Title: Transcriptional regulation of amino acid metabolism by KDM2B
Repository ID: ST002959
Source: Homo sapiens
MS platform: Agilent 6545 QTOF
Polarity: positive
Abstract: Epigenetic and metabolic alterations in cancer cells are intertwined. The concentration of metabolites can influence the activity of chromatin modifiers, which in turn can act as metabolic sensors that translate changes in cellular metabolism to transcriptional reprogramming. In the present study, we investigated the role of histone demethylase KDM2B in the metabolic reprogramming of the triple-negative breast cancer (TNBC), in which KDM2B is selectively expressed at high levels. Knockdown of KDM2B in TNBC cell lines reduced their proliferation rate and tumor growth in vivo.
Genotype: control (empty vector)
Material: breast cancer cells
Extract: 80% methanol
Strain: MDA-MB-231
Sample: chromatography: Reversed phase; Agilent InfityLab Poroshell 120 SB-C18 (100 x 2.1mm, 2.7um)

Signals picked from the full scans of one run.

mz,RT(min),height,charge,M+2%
136.9892,0.17,4.8e5,-,-
145.0493,0.28,2.1e5,-,-
178.9633,0.34,2.9e5,-,-
145.0494,0.40,2.2e5,-,-
136.9531,0.45,4.2e5,-,-
136.9530,0.67,4.1e5,-,-
178.9633,0.71,2.7e5,-,-
173.0285,0.84,6.3e5,-,-
307.6530,0.96,1.0e6,-,-
125.0390,0.96,4.1e5,-,-
111.0233,0.96,3.2e5,-,-
302.1393,0.96,3.1e5,-,-
246.0897,0.96,2.7e5,-,-
200.7658,0.97,5.2e5,3,-
85.5908,0.97,3.9e5,-,-
245.0817,0.97,2.9e5,-,-
343.1438,0.98,3.1e5,2,-
287.1748,0.98,2.8e5,-,-
102.6171,0.99,1.2e6,-,-
271.1971,0.99,1.1e6,1,13
183.1413,0.99,9.6e5,-,-
230.1173,0.99,4.2e5,-,-
94.1040,1.00,5.8e5,-,-
385.1776,1.00,2.4e5,-,-
344.0972,1.00,2.3e5,-,-
145.0494,1.00,2.1e5,-,-
141.1384,1.00,1.8e5,-,-
291.6394,1.02,8.3e5,2,-
328.1193,1.02,7.8e5,1,23
414.9538,1.02,4.7e5,-,-
325.6265,1.02,4.0e5,2,-
174.6377,1.02,3.8e5,-,-
348.9403,1.02,3.0e5,-,-
301.9741,1.02,2.6e5,-,-
362.9560,1.02,2.5e5,-,-
346.9795,1.02,2.4e5,-,-
254.0836,1.02,2.2e5,-,-
317.9004,1.02,1.7e5,-,-
173.1701,1.02,1.7e5,-,-
414.1051,1.02,1.6e5,-,-
230.9656,1.03,1.4e6,1,-
214.9880,1.03,1.3e6,1,-
301.1469,1.03,1.3e6,-,-
161.0291,1.03,1.2e6,-,-
248.9761,1.03,1.1e6,-,-
286.9576,1.03,1.1e6,1,43
200.9725,1.03,1.0e6,-,-
125.9862,1.03,8.5e5,-,-
181.0016,1.03,7.2e5,-,-
300.9735,1.03,6.7e5,-,-
400.9385,1.03,5.6e5,-,-
156.0140,1.03,5.4e5,-,-
263.9408,1.03,5.3e5,-,-
176.9741,1.03,4.9e5,-,-
144.9476,1.03,4.8e5,-,-
132.0768,1.03,4.4e5,-,-
136.0352,1.03,4.2e5,-,-
109.0347,1.03,4.0e5,-,-
332.9637,1.03,3.9e5,-,-
304.9684,1.03,3.6e5,-,-
93.0220,1.03,3.6e5,-,-
161.9693,1.03,3.5e5,-,-
344.9457,1.03,3.4e5,-,-
330.9304,1.03,3.4e5,-,-
277.9564,1.03,3.3e5,-,-
202.9700,1.03,3.0e5,-,-
398.9049,1.03,3.0e5,-,-
258.9274,1.03,2.9e5,-,-
415.9554,1.03,2.7e5,-,-
201.9731,1.03,2.7e5,-,-
401.9395,1.03,2.6e5,-,-
314.9522,1.03,2.6e5,-,-
402.9350,1.03,2.6e5,-,-
302.9712,1.03,2.5e5,-,-
92.0252,1.03,2.4e5,-,-
195.0173,1.03,2.3e5,-,-
254.9317,1.03,2.2e5,-,-
311.1409,1.03,2.1e5,-,-
112.0064,1.03,2.1e5,-,-
193.0553,1.03,2.0e5,-,-
221.9815,1.03,2.0e5,-,-
599.1642,1.03,1.9e5,-,-
185.9742,1.03,1.9e5,-,-
153.9482,1.03,1.8e5,-,-
303.1094,1.03,1.7e5,-,-
198.9391,1.03,1.7e5,-,-
316.9511,1.03,1.6e5,-,-
183.9757,1.03,1.6e5,-,-
172.9787,1.04,1.2e6,-,-
114.9876,1.04,1.2e6,-,-
140.9522,1.04,1.2e6,-,-
146.0295,1.04,1.0e6,-,-
160.0452,1.04,8.7e5,-,-
174.9753,1.04,8.2e5,-,-
262.9918,1.04,3.7e5,-,-
182.9616,1.04,2.6e5,-,-
241.9991,1.04,1.9e5,-,-
313.1380,1.04,1.9e5,-,-
282.1265,1.05,5.6e5,-,-
305.1479,1.05,3.5e5,-,-
